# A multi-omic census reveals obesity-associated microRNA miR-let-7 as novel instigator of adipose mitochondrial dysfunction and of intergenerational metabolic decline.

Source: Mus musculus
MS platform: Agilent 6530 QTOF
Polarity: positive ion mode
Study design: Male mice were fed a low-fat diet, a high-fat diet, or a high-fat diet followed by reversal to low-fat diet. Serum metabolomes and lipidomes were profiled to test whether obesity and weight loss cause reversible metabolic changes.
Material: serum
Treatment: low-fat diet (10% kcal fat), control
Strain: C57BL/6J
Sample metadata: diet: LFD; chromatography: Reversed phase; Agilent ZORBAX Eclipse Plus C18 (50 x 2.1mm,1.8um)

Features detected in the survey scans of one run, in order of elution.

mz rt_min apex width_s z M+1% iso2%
209.079 4.70 1.3e3 3 - - -
414.232 4.70 8.5e2 4 - - -
353.168 4.70 7.6e2 4 - - -
922.341 4.70 7.6e2 3 - - -
128.107 4.71 2.9e3 2 - - -
109.101 4.71 2.8e3 4 - - -
132.102 4.71 2.6e3 2 - - -
181.124 4.71 1.5e3 1 - - -
86.096 4.71 1.3e3 2 - - -
158.962 4.71 1.2e3 8 - - -
827.393 4.71 9.4e2 2 - - -
352.170 4.72 1.8e3 2 - - -
849.378 4.72 9.3e2 2 - - -
136.054 4.72 9.0e2 5 - - -
532.296 4.72 2.7e3 3 - - -
947.564 4.72 2.5e3 2 1 72 -
413.214 4.72 1.9e3 2 - - -
252.123 4.72 1.8e3 2 - - -
537.248 4.72 1.7e3 2 - - -
216.123 4.72 1.5e3 3 - - -
238.105 4.72 8.0e2 4 - - -
195.994 4.72 7.6e2 2 - - -
379.245 4.73 1.9e3 2 1 35 -
740.461 4.73 1.4e3 2 - - -
330.210 4.73 9.9e2 2 - - -
812.338 4.73 9.2e2 2 - - -
115.077 4.73 9.0e2 3 - - -
800.849 4.73 2.9e3 3 2 97 -
417.131 4.73 1.7e3 2 - - -
324.994 4.73 1.5e3 2 - - -
190.032 4.74 1.1e3 8 - - -
274.180 4.74 2.6e3 3 - - -
127.111 4.74 2.0e3 4 - - -
145.043 4.74 8.7e2 5 - - -
68.994 4.74 7.2e2 10 - - -
157.087 4.75 2.6e3 2 - - -
270.042 4.75 1.6e3 2 - - -
122.964 4.75 1.0e3 16 - - -
204.125 4.76 1.2e3 2 - - -
458.261 4.76 1.2e3 1 - - -
